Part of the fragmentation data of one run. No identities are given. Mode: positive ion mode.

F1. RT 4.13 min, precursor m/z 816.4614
[816.4579, 999], [614.3221, 348], [272.1743, 298], [501.2462, 298], [315.1684, 289], [428.2521, 289], [297.1548, 273], [615.3265, 258], [727.4088, 251], [410.2381, 225], [483.2292, 211], [596.3141, 210], [569.3125, 167], [699.4132, 160], [159.0931, 149], [586.3333, 132], [400.2552, 121], [517.2951, 119], [709.3896, 112], [287.1663, 104], [414.2162, 101], [316.1658, 92]

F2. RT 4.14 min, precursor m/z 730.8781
[730.8826, 999], [259.1036, 410], [571.3459, 302], [372.1896, 283], [202.0811, 241], [415.2596, 207], [722.3550, 166], [174.0833, 151], [373.1915, 135], [215.1395, 122], [504.2722, 108], [601.3017, 96], [630.3270, 94], [598.2596, 91], [545.2575, 85], [662.3749, 83], [681.9698, 83], [728.0575, 83], [414.2163, 81], [484.3011, 81], [226.1153, 81], [345.1924, 81]

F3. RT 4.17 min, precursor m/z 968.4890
[968.4792, 999], [789.4145, 143], [902.9348, 127], [966.7772, 127], [509.7577, 125], [853.3207, 118], [173.0780, 116], [874.0719, 113], [883.3665, 113], [631.7889, 108], [185.0491, 106], [431.2351, 106], [859.1691, 106], [441.2578, 103], [795.8632, 102], [646.1069, 101], [966.4879, 101], [608.3109, 99], [838.4275, 99], [953.4670, 98], [187.1064, 96], [965.4729, 95]

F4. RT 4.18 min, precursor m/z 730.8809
[504.2784, 999], [728.3972, 271], [505.2900, 255], [187.1436, 241], [215.1357, 211], [567.3080, 179], [226.1191, 178], [259.1090, 167], [727.7238, 153], [728.8616, 144], [727.8943, 125], [570.3539, 111], [487.2606, 110], [728.9295, 109], [595.8503, 108], [143.1303, 103], [339.2038, 102], [442.2070, 102], [699.5784, 100], [717.5065, 99], [375.1674, 98], [405.1393, 98]

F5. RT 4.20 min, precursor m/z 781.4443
[229.1545, 999], [553.2984, 731], [342.2058, 500], [781.4410, 421], [213.1575, 355], [343.2027, 296], [535.2845, 261], [185.1697, 218], [219.1546, 204], [525.3084, 200], [243.1381, 191], [326.1764, 189], [172.1084, 178], [268.1628, 169], [344.1642, 148], [558.8110, 147], [127.0850, 139], [286.1413, 134], [291.1504, 132], [230.0751, 128], [230.1569, 128], [376.2586, 125]

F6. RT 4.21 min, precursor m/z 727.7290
[187.1436, 999], [215.1388, 604], [330.1636, 178], [727.7242, 157], [188.1472, 105], [229.1178, 100], [216.1424, 91], [377.1477, 70], [331.1689, 58], [120.0795, 55], [704.3637, 46], [593.3615, 45], [157.1370, 42], [573.2778, 42], [230.0799, 40], [552.3262, 38], [436.7628, 36], [426.1985, 36], [722.0490, 35], [331.1183, 34], [490.2266, 34], [694.4066, 32]

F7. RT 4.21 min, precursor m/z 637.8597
[247.1412, 999], [219.1476, 785], [637.8564, 570], [460.2498, 413], [573.3361, 315], [543.7992, 290], [360.2344, 260], [579.3188, 221], [120.0774, 217], [244.1235, 183], [248.1475, 176], [261.1644, 170], [514.7921, 153], [86.0981, 141], [220.1518, 140], [263.1384, 140], [489.2693, 128], [565.3104, 122], [634.3218, 121], [541.5809, 113], [574.3345, 112], [515.7812, 111]

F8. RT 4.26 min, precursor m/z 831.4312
[831.4323, 999], [665.3654, 469], [585.3236, 264], [828.1552, 173], [584.8274, 168], [829.7426, 146], [784.9276, 142], [216.1423, 138], [800.4212, 137], [215.1380, 126], [788.9457, 125], [614.8472, 123], [800.9337, 123], [665.8589, 119], [486.2595, 118], [774.3566, 118], [827.8085, 116], [614.3396, 114], [829.3626, 113], [615.3470, 110], [750.4064, 110], [814.3816, 109]

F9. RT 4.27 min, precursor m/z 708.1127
[559.2271, 999], [263.1349, 826], [330.1815, 731], [636.4106, 727], [187.1435, 646], [393.2147, 639], [607.7198, 598], [702.1226, 588], [671.9027, 547], [376.2188, 506], [430.1706, 506], [706.3922, 500], [279.1699, 482], [245.0860, 462], [302.1810, 459], [627.1044, 449], [385.6869, 442], [683.0470, 442], [215.1427, 438], [502.2488, 428], [583.3594, 411], [583.4232, 411]

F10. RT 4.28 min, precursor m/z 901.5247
[901.5260, 999], [770.4297, 505], [415.2177, 427], [641.3848, 427], [528.3027, 329], [500.3093, 254], [642.3961, 245], [416.2281, 235], [657.3587, 172], [529.2979, 168], [215.1363, 160], [802.3461, 153], [487.3043, 142], [771.4486, 136], [350.1284, 135], [788.6816, 130], [752.4233, 129], [851.9662, 128], [663.8967, 127], [864.4366, 127], [899.1652, 126], [483.2760, 125]

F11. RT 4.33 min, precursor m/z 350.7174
[160.0415, 999], [201.1220, 560], [114.0367, 524], [106.0674, 304], [229.1197, 202], [189.0690, 171], [305.0963, 154], [261.1002, 123], [164.0703, 118], [201.0692, 117], [333.0924, 112], [101.0724, 106], [214.0730, 95], [118.0888, 86], [213.0622, 84], [87.0266, 77], [259.0679, 75], [198.1299, 74], [173.0717, 74], [141.0643, 70], [116.0305, 70], [174.0592, 68]

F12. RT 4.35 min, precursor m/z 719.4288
[472.2551, 999], [571.3236, 684], [359.1763, 679], [719.4229, 539], [717.4114, 417], [572.3301, 405], [360.2056, 366], [458.2450, 350], [473.2588, 346], [543.3303, 250], [229.1490, 242], [246.0900, 207], [444.2600, 194], [358.2201, 190], [661.4471, 158], [544.3213, 156], [554.3002, 153], [440.2773, 144], [711.4194, 143], [653.5270, 138], [710.4104, 132], [570.3450, 127]

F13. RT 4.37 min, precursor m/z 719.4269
[359.1741, 999], [472.2573, 946], [571.3279, 600], [246.0889, 456], [440.2827, 282], [572.3344, 260], [717.4213, 225], [360.1710, 224], [554.3054, 221], [473.2577, 217], [543.3287, 185], [443.2439, 165], [458.2337, 163], [86.0958, 162], [427.2355, 162], [182.0806, 141], [247.0968, 113], [227.1812, 110], [474.2567, 108], [215.1459, 103], [125.1089, 102], [229.1551, 99]

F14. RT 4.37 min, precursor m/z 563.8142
[312.1539, 999], [159.0924, 853], [407.2296, 809], [197.1284, 741], [254.1622, 723], [302.1646, 630], [166.0883, 615], [401.2166, 615], [120.0814, 606], [229.1534, 606], [313.1507, 580], [173.1310, 554], [562.3003, 554], [237.1373, 539], [351.7021, 489], [351.6655, 457], [118.0900, 454], [520.7787, 454], [205.1169, 434], [560.2842, 425], [132.0905, 422], [284.1556, 419]

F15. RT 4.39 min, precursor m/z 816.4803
[228.1318, 999], [553.2955, 631], [341.2191, 612], [684.3925, 597], [200.1399, 547], [442.2635, 543], [571.3127, 503], [554.2968, 435], [685.3943, 288], [572.3076, 285], [229.1330, 271], [231.0963, 266], [656.3984, 250], [816.4913, 227], [342.2224, 197], [243.1310, 193], [458.2175, 193], [344.1766, 166], [215.1335, 161], [536.2673, 159], [184.0929, 158], [325.1816, 157]

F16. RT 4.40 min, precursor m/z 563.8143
[86.0955, 999], [397.2413, 844], [312.1535, 729], [379.2288, 618], [197.1264, 454], [351.7032, 437], [173.1249, 435], [118.0872, 434], [159.0903, 434], [294.1408, 386], [302.1713, 324], [120.0824, 317], [84.0428, 285], [557.3201, 274], [401.2305, 245], [425.2351, 243], [185.0954, 211], [132.1021, 201], [343.1895, 187], [407.2370, 180], [426.2334, 179], [311.1679, 171]

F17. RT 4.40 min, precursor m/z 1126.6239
[1126.6224, 999], [204.0862, 99], [186.0771, 62], [251.1087, 62], [1018.8816, 62], [159.0913, 61], [806.4960, 60], [1012.7986, 59], [1068.9711, 55], [603.3661, 55], [274.0958, 50], [905.5351, 50], [1008.3529, 48], [512.2029, 48], [923.4934, 48], [850.4897, 47], [765.2407, 46], [719.3024, 45], [379.1855, 45], [765.5051, 44], [255.1393, 44], [772.3687, 44]

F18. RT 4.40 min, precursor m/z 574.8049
[574.8036, 999], [86.0950, 146], [525.7712, 140], [129.0993, 113], [136.0759, 109], [522.9496, 103], [565.8176, 100], [456.8143, 98], [526.2930, 98], [425.2374, 92], [572.5038, 91], [227.1796, 90], [543.2921, 87], [118.0901, 85], [495.3046, 83], [516.2676, 81], [184.0956, 79], [508.6781, 73], [137.0818, 72], [559.3105, 72], [341.9376, 70], [456.5484, 70]

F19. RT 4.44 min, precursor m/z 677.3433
[120.0817, 999], [677.3412, 968], [202.0808, 916], [349.1480, 728], [564.3125, 498], [448.2187, 484], [331.1358, 274], [288.2012, 246], [321.1516, 191], [668.3336, 184], [350.1532, 176], [235.1050, 164], [174.0845, 158], [247.1452, 158], [304.1275, 147], [157.0644, 143], [611.7943, 142], [229.1201, 138], [576.7994, 138], [565.3229, 136], [313.1276, 131], [449.2194, 126]

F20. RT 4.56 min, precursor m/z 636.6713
[219.1469, 999], [636.6638, 503], [120.0794, 484], [247.1407, 255], [567.8165, 236], [511.2762, 158], [600.6417, 158], [517.3065, 157], [624.3272, 141], [248.1479, 139], [415.2417, 139], [129.1028, 136], [214.1194, 130], [442.2207, 125], [522.2988, 124], [307.0580, 116], [476.2090, 112], [630.6888, 112], [490.2333, 108], [596.5267, 107], [572.0540, 105], [528.7344, 103]

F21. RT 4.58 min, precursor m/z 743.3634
[743.3631, 999], [246.0941, 341], [333.1239, 309], [564.3109, 256], [235.1061, 253], [734.3574, 216], [452.1970, 203], [463.1661, 199], [435.1677, 191], [120.0822, 183], [677.3978, 181], [247.0906, 167], [417.2440, 167], [579.2559, 162], [510.3726, 156], [462.1723, 154], [229.0625, 143], [315.1096, 140], [565.3125, 134], [551.2554, 129], [480.1919, 123], [581.3980, 121]

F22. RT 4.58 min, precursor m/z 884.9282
[884.9214, 999], [797.3839, 222], [832.9081, 207], [363.1536, 182], [615.3111, 107], [882.4984, 105], [202.0812, 104], [229.1772, 101], [350.1542, 99], [258.1069, 97], [229.1493, 94], [120.0799, 90], [689.0112, 89], [706.3862, 87], [822.0868, 83], [879.3621, 81], [883.1846, 81], [448.2257, 80], [727.3632, 80], [796.8812, 79], [872.6241, 79], [349.1551, 79]

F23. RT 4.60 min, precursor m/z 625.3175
[622.0255, 999], [623.0328, 343], [187.1435, 229], [339.1683, 79], [101.0703, 72], [622.0966, 65], [247.1102, 64], [261.1568, 61], [157.0978, 58], [425.6877, 56], [216.1434, 52], [269.0805, 51], [357.1834, 48], [544.6069, 46], [619.3818, 46], [86.0989, 44], [499.3270, 43], [596.3022, 43], [447.0002, 42], [371.2003, 41], [207.1080, 40], [575.2897, 39]

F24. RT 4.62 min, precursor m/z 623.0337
[540.0067, 999], [623.0323, 941], [187.1456, 600], [110.0713, 350], [455.9983, 346], [558.0179, 346], [215.1391, 285], [415.9684, 270], [478.0081, 236], [301.1505, 235], [130.0829, 232], [246.9152, 232], [582.3268, 217], [476.8895, 196], [475.9936, 191], [188.1533, 186], [217.0919, 185], [608.9957, 175], [391.9732, 166], [230.1132, 160], [619.7803, 156], [158.0971, 152]

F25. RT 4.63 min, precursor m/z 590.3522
[229.1163, 999], [342.2022, 884], [442.2678, 788], [341.2209, 551], [325.1838, 539], [201.1250, 510], [228.1343, 367], [212.1041, 320], [441.2698, 286], [509.2700, 196], [231.1689, 191], [86.0973, 184], [200.1426, 152], [313.2201, 151], [280.1616, 148], [443.2761, 144], [440.3022, 143], [185.1623, 137], [343.1957, 129], [555.3538, 123], [425.2508, 120], [413.1971, 118]

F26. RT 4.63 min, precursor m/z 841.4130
[841.4148, 999], [349.1515, 545], [276.1216, 130], [347.1527, 127], [796.8862, 125], [797.3795, 116], [229.1559, 110], [703.8537, 103], [797.8671, 93], [745.3801, 84], [574.2955, 80], [752.2466, 80], [645.8214, 80], [463.2592, 79], [761.7536, 76], [644.7094, 74], [833.3980, 72], [414.2211, 71], [449.2280, 70], [677.2786, 70], [738.1501, 70], [605.8265, 69]

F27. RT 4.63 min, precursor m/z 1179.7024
[1179.7080, 999], [739.4365, 992], [738.4392, 310], [740.4373, 205], [293.1046, 182], [720.4622, 140], [1050.6967, 130], [845.3113, 125], [442.2683, 121], [1176.7756, 118], [228.1357, 116], [466.2402, 113], [443.2658, 106], [741.4414, 96], [861.9293, 92], [964.9496, 92], [201.0681, 90], [298.2021, 89], [935.2497, 89], [1142.9885, 89], [977.3503, 87], [966.8061, 86]

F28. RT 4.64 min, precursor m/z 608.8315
[608.8370, 999], [302.1393, 818], [185.1721, 811], [129.1008, 791], [213.1579, 658], [120.0802, 646], [243.1365, 622], [584.0759, 550], [279.1749, 546], [508.9047, 542], [541.9722, 542], [386.8782, 522], [560.3168, 493], [600.3376, 493], [589.7954, 490], [602.3161, 469], [145.0990, 457], [130.0700, 437], [244.1338, 433], [422.7296, 433], [487.2596, 429], [606.2750, 425]

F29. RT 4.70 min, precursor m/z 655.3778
[442.2679, 999], [359.1712, 984], [571.3237, 488], [472.2575, 373], [246.0900, 372], [212.1049, 267], [325.1830, 258], [473.2656, 195], [360.1789, 192], [572.3282, 189], [440.2804, 173], [622.3522, 163], [444.2626, 146], [231.1698, 145], [331.1785, 139], [443.2677, 136], [655.3770, 135], [341.2213, 131], [263.1400, 121], [345.1532, 116], [427.2364, 114], [297.1944, 111]

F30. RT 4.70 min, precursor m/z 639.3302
[229.1514, 999], [120.0838, 164], [613.3063, 163], [398.2328, 161], [228.1377, 141], [388.9008, 117], [523.8067, 117], [504.1943, 108], [283.1404, 104], [442.9378, 103], [301.1970, 102], [426.2212, 102], [636.8504, 100], [621.8737, 99], [636.5782, 97], [319.1332, 89], [460.5160, 89], [130.0834, 86], [367.1537, 84], [211.1423, 83], [516.2625, 82], [457.3472, 82]

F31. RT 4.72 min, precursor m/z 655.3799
[359.1756, 999], [442.2650, 821], [472.2570, 663], [571.3275, 560], [212.1003, 367], [509.2673, 338], [246.0928, 336], [458.2404, 332], [572.3288, 330], [325.1855, 257], [444.2690, 233], [443.2788, 204], [440.2825, 174], [622.3563, 155], [554.3044, 148], [360.1745, 135], [430.2476, 134], [543.3367, 126], [104.0528, 124], [243.1345, 110], [473.2590, 105], [345.1666, 105]

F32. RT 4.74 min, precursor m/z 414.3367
[414.3338, 999], [380.2590, 265], [230.1533, 202], [236.9765, 93], [132.0479, 89], [148.0735, 87], [233.1731, 76], [91.0544, 68], [144.0881, 68], [217.0520, 63], [352.9914, 63], [315.0521, 62], [380.1772, 62], [284.9249, 61], [149.0875, 57], [255.1350, 56], [341.0621, 55], [406.2326, 55], [237.0730, 54], [330.2523, 52], [228.0368, 51], [266.1038, 50]

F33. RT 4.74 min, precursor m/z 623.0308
[623.0267, 999], [540.0085, 937], [477.9896, 432], [457.9698, 389], [265.1219, 211], [373.9680, 184], [393.9734, 177], [289.9341, 175], [475.9968, 165], [478.0321, 153], [479.4280, 153], [331.9682, 152], [188.1612, 150], [433.9874, 148], [490.7675, 140], [110.0689, 139], [130.0679, 138], [147.1199, 137], [391.9412, 131], [441.9834, 130], [413.9664, 127], [533.5552, 127]

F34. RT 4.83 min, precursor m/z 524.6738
[160.0424, 999], [333.0919, 408], [136.0740, 173], [192.0479, 151], [174.0537, 150], [394.1658, 146], [159.0925, 139], [334.0912, 132], [353.1705, 123], [201.0603, 123], [129.0994, 117], [235.1075, 114], [433.4893, 114], [106.0626, 112], [381.1767, 95], [307.1068, 87], [248.1000, 85], [333.1644, 85], [387.0266, 85], [484.7263, 85], [243.1249, 83], [296.1538, 80]

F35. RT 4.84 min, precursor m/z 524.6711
[160.0424, 999], [333.0900, 621], [106.0652, 287], [114.0369, 173], [350.1201, 172], [174.0535, 169], [191.0826, 153], [163.0829, 146], [324.1312, 145], [334.0905, 133], [336.1355, 133], [335.0914, 129], [308.1300, 106], [296.1334, 86], [438.1747, 86], [211.0714, 81], [192.0463, 78], [297.1391, 76], [219.0317, 75], [377.9886, 74], [410.2105, 74], [258.1466, 70]

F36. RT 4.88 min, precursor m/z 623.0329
[623.0291, 999], [540.0081, 870], [558.0146, 391], [415.9662, 290], [477.9894, 209], [541.0092, 209], [352.0114, 160], [355.1505, 143], [393.9700, 143], [125.9924, 136], [413.9713, 122], [182.1008, 115], [608.0011, 114], [443.1164, 111], [545.2242, 102], [235.1420, 101], [329.9770, 101], [406.2213, 101], [465.0025, 100], [516.9423, 98], [157.1038, 97], [328.1810, 96]

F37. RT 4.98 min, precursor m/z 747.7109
[747.7051, 999], [246.0901, 560], [104.0527, 359], [333.1197, 353], [703.3765, 311], [480.1961, 271], [229.0639, 269], [742.0280, 237], [605.5542, 223], [448.2163, 188], [248.0807, 185], [660.8575, 170], [201.0737, 148], [694.3141, 145], [435.1661, 140], [339.2863, 135], [579.2646, 130], [742.3646, 129], [120.0791, 121], [603.5351, 114], [742.6950, 114], [349.1396, 107]

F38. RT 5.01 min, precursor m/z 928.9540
[928.9482, 999], [926.4973, 99], [924.5082, 91], [926.0006, 87], [786.4180, 83], [927.1221, 77], [797.3564, 67], [927.0151, 66], [906.4667, 64], [564.3211, 61], [866.6490, 61], [812.1384, 59], [187.1056, 58], [747.3806, 54], [833.6352, 54], [841.7820, 53], [859.7038, 53], [915.1575, 53], [920.4194, 52], [926.8220, 50], [565.3081, 50], [851.8371, 50]

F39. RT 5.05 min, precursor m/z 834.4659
[834.4613, 999], [450.2316, 348], [563.3175, 228], [662.3858, 164], [703.4094, 153], [229.1559, 148], [701.8876, 145], [775.4703, 144], [519.2350, 126], [322.1398, 124], [667.4067, 123], [779.3859, 122], [451.2469, 121], [456.1605, 108], [85.0866, 104], [713.0717, 103], [700.8044, 96], [129.1044, 95], [469.2169, 95], [762.3531, 93], [389.2275, 90], [775.9287, 89]

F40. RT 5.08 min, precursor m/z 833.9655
[833.9644, 999], [563.3204, 440], [775.4741, 350], [662.3870, 302], [779.3801, 251], [776.4696, 221], [322.1472, 193], [262.1185, 165], [663.3892, 151], [450.2365, 146], [452.2303, 137], [519.2168, 137], [234.1189, 132], [552.4096, 121], [664.4154, 109], [650.2873, 107], [831.4338, 102], [504.2133, 99], [825.4564, 98], [604.2866, 97], [247.0667, 95], [693.5203, 93]

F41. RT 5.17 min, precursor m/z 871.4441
[871.4312, 999], [494.2587, 237], [860.9355, 236], [851.9287, 220], [778.9056, 156], [860.4608, 147], [803.4130, 131], [861.4660, 127], [864.7916, 124], [382.1684, 121], [347.2057, 109], [313.0952, 107], [851.4504, 104], [215.1470, 103], [727.8836, 100], [777.9117, 100], [869.1227, 98], [613.8215, 96], [615.8267, 95], [381.1679, 94], [428.9758, 93], [736.1992, 93]

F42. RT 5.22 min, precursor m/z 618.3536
[231.1704, 999], [86.0952, 519], [213.1604, 440], [519.2180, 357], [540.0128, 357], [405.1756, 347], [503.2656, 336], [390.1743, 334], [185.1687, 332], [388.2494, 315], [520.2248, 301], [504.2831, 292], [243.0989, 275], [406.1873, 273], [520.2675, 267], [546.0578, 263], [234.1236, 246], [457.3363, 240], [455.7778, 233], [510.9381, 227], [552.8037, 223], [372.1944, 221]

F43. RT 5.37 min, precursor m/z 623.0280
[623.0291, 999], [540.0056, 922], [477.9893, 307], [393.9660, 296], [558.0358, 190], [492.2504, 185], [475.9742, 171], [331.9501, 169], [490.7114, 154], [413.9967, 133], [405.9688, 132], [395.9697, 126], [394.1778, 124], [584.6443, 123], [336.9410, 113], [373.9958, 107], [452.8083, 107], [244.1218, 106], [476.0183, 106], [243.9460, 105], [251.1579, 105], [349.1559, 105]

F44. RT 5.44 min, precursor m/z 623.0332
[623.0275, 999], [540.0082, 708], [558.0192, 205], [476.0014, 202], [477.9912, 161], [388.1821, 115], [364.9033, 109], [123.9991, 108], [129.0987, 108], [484.0711, 106], [332.9547, 103], [578.3088, 102], [93.0460, 99], [352.9450, 99], [329.9460, 94], [618.8470, 94], [285.1860, 92], [374.9667, 90], [415.9625, 89], [252.0982, 89], [413.1476, 89], [233.1689, 88]

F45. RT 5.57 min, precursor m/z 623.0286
[623.0338, 999], [558.0157, 735], [540.0063, 703], [477.9858, 354], [413.9770, 247], [455.9815, 182], [475.9926, 175], [415.9676, 165], [440.6770, 156], [289.9349, 146], [482.8409, 146], [219.1032, 139], [110.0786, 136], [349.9552, 131], [145.0147, 130], [395.0488, 130], [371.9636, 126], [379.0200, 125], [416.9639, 125], [186.9661, 124], [495.9837, 124], [548.0927, 124]

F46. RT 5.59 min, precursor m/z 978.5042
[230.1131, 999], [635.2866, 127], [458.2180, 123], [914.1872, 101], [714.3438, 92], [811.6791, 89], [797.9550, 86], [698.8264, 85], [921.7683, 85], [803.4630, 81], [392.2104, 79], [833.3073, 79], [931.5238, 79], [958.5021, 79], [821.0991, 77], [323.1480, 76], [610.3285, 76], [851.4555, 76], [850.5027, 74], [423.2248, 73], [289.1819, 72], [746.4234, 71]

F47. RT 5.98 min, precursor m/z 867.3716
[453.1661, 999], [454.1703, 396], [455.1631, 157], [605.5464, 129], [437.1887, 88], [606.5607, 55], [784.3979, 55], [341.3122, 47], [371.2128, 47], [806.9412, 47], [691.3632, 45], [400.7060, 44], [603.5297, 41], [438.1968, 40], [454.1171, 39], [229.1140, 38], [456.1789, 38], [504.3557, 38], [260.1086, 37], [515.3637, 37], [728.3782, 37], [257.1579, 36]

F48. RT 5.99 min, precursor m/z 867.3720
[453.1676, 999], [454.1761, 190], [455.1737, 125], [605.5594, 100], [437.2020, 58], [129.1047, 51], [85.0466, 50], [645.4084, 48], [603.5374, 46], [233.1517, 42], [742.9380, 41], [606.5196, 38], [752.3472, 37], [131.0875, 35], [285.1647, 35], [438.1907, 34], [95.0878, 33], [249.1677, 33], [265.2575, 32], [861.4670, 32], [342.1520, 30], [419.2271, 29]

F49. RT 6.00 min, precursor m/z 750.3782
[437.1925, 999], [438.1920, 297], [361.2681, 125], [389.3040, 109], [242.1456, 107], [137.1319, 104], [733.2133, 96], [418.8187, 80], [708.8474, 75], [607.8361, 73], [184.0871, 71], [672.3519, 70], [605.5380, 69], [389.3999, 68], [470.7564, 67], [203.1001, 66], [692.9189, 65], [750.3716, 65], [714.0001, 63], [335.2134, 62], [621.2450, 62], [575.8585, 62]

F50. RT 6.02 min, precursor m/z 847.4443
[437.1924, 999], [415.2104, 177], [119.0845, 115], [438.1982, 68], [120.0865, 62], [281.1394, 55], [416.2127, 38], [222.0100, 34], [468.2543, 31], [790.4236, 27], [93.0684, 26], [558.8177, 25], [437.7809, 25], [647.8771, 25], [626.5778, 24], [477.1418, 23], [397.3088, 23], [261.1298, 22], [253.1096, 22], [599.3364, 22], [435.1615, 21], [656.6264, 21]

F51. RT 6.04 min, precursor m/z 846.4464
[437.1932, 999], [415.2109, 559], [119.0852, 369], [416.2126, 174], [281.1363, 96], [808.0050, 61], [147.0698, 60], [511.9385, 46], [173.0958, 39], [651.7567, 38], [514.7634, 36], [343.2008, 35], [111.0410, 35], [217.1468, 35], [187.1412, 34], [679.4610, 34], [731.8253, 34], [135.0805, 34], [793.0327, 34], [667.7780, 33], [229.1609, 32], [431.1405, 32]

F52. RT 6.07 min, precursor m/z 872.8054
[343.1976, 999], [455.1681, 840], [454.1692, 528], [872.8044, 527], [453.1644, 460], [187.1432, 328], [306.1445, 311], [462.2508, 306], [789.7606, 276], [801.4221, 244], [790.4276, 231], [722.3972, 225], [456.1663, 207], [344.1936, 205], [867.1314, 198], [575.3264, 196], [790.0825, 194], [723.3973, 179], [215.1391, 179], [834.1134, 174], [793.4364, 130], [118.0932, 130]

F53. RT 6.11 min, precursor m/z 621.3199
[249.1587, 999], [136.0755, 893], [560.5930, 228], [615.6386, 217], [250.1591, 210], [86.1016, 208], [277.1505, 184], [331.1955, 184], [437.1925, 175], [281.1308, 168], [296.1600, 168], [566.0021, 159], [592.8069, 159], [382.3716, 141], [244.1324, 136], [532.7006, 135], [134.1120, 130], [390.1053, 130], [317.9696, 129], [559.1372, 127], [605.5667, 127], [583.2008, 123]

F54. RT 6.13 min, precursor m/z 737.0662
[184.0720, 999], [734.5676, 320], [437.1931, 196], [249.1643, 190], [518.3021, 160], [669.8593, 118], [419.2343, 111], [631.3789, 107], [215.1143, 103], [701.3619, 103], [86.1139, 100], [286.1480, 97], [645.3413, 95], [243.1040, 93], [511.2538, 92], [615.2997, 90], [586.1805, 89], [516.2769, 88], [576.3306, 87], [725.8838, 86], [462.7466, 84], [216.0974, 80]

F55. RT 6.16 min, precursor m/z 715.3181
[715.3168, 999], [577.5109, 138], [516.8031, 95], [693.8008, 82], [702.9828, 74], [502.5811, 73], [577.7094, 68], [713.3791, 68], [630.8990, 67], [699.4341, 67], [590.3332, 64], [244.0928, 63], [136.0886, 61], [450.3167, 60], [709.6437, 58], [581.2277, 58], [242.1497, 57], [255.1107, 56], [697.8995, 54], [343.1866, 52], [207.1106, 51], [333.0536, 51]

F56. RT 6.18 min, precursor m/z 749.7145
[249.1602, 999], [277.1512, 942], [749.7148, 550], [136.0759, 486], [348.1925, 239], [184.0736, 222], [605.5573, 209], [746.6035, 192], [419.2292, 189], [278.1564, 188], [606.5623, 159], [361.2715, 117], [490.2971, 115], [518.2998, 114], [743.8540, 111], [657.3275, 108], [726.8984, 105], [349.1907, 100], [129.0514, 98], [743.6738, 97], [201.0882, 89], [250.1652, 88]

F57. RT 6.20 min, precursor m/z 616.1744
[616.1751, 999], [557.1616, 554], [558.1682, 109], [559.1643, 105], [517.6880, 96], [230.0741, 73], [468.1819, 73], [457.8842, 71], [555.1642, 70], [614.1833, 69], [284.1894, 67], [271.1863, 65], [459.2928, 65], [298.6724, 64], [580.7186, 59], [254.1104, 56], [528.2455, 56], [446.2017, 54], [498.1523, 51], [505.8203, 51], [425.8624, 50], [197.1682, 47]

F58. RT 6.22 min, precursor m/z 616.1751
[616.1777, 999], [557.1603, 378], [614.1864, 107], [558.1685, 83], [559.1642, 51], [555.1731, 48], [567.3488, 44], [592.3036, 42], [112.0489, 40], [310.1118, 39], [227.1599, 38], [121.0881, 38], [121.1079, 38], [81.0731, 38], [557.4991, 37], [518.2849, 37], [111.1227, 36], [432.8711, 36], [452.9782, 36], [213.0779, 34], [244.0928, 34], [407.9363, 34]

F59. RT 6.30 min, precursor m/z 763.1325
[184.0742, 999], [577.5149, 522], [187.1406, 272], [578.5212, 267], [579.5403, 208], [760.5867, 169], [215.1399, 134], [761.5934, 125], [242.1461, 103], [705.0995, 86], [706.9858, 74], [367.6946, 73], [726.3787, 68], [701.8582, 67], [129.0675, 66], [749.1129, 64], [752.6446, 64], [131.1152, 60], [343.1667, 60], [616.1688, 60], [698.5886, 59], [120.0644, 58]

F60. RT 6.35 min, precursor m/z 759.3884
[184.0747, 999], [577.5139, 529], [343.1977, 375], [187.1460, 299], [339.2968, 215], [706.1039, 165], [101.0735, 159], [292.1024, 146], [215.1414, 130], [741.8898, 122], [552.5826, 121], [188.1498, 117], [189.0647, 117], [365.2982, 113], [344.2070, 113], [416.8405, 107], [425.1929, 104], [185.0823, 100], [352.2831, 99], [628.7026, 97], [713.2497, 93], [283.1447, 92]

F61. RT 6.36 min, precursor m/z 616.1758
[616.1773, 999], [557.1631, 343], [558.1657, 100], [120.0803, 45], [614.1958, 43], [559.1797, 31], [545.1752, 25], [555.1693, 21], [556.1696, 21], [201.1173, 19], [559.2679, 18], [464.5200, 17], [475.2097, 17], [290.0833, 15], [214.0737, 15], [274.9878, 15], [279.1131, 15], [287.0014, 15], [320.9165, 14], [261.1115, 13], [557.3459, 13], [409.0719, 13]

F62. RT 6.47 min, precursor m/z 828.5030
[184.0717, 999], [741.4691, 292], [495.2372, 175], [477.2315, 167], [446.1720, 122], [605.5494, 122], [264.2677, 119], [455.7429, 119], [723.4597, 117], [242.1568, 110], [630.6218, 104], [136.0816, 101], [670.7018, 98], [822.9079, 95], [419.2257, 94], [488.9721, 89], [603.5408, 89], [392.2092, 87], [546.2647, 86], [743.4625, 86], [742.4975, 85], [226.8811, 85]

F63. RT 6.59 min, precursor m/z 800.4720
[282.2783, 999], [283.2824, 193], [300.2895, 165], [184.0735, 113], [252.2668, 36], [264.2722, 21], [301.2953, 21]

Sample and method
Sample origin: Homo sapiens
Instrument: maXis
Sample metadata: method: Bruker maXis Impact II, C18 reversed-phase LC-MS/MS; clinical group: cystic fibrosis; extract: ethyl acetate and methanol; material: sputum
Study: Longitudinal CF Sputum Samples
Tags: Cystic Fibrosis
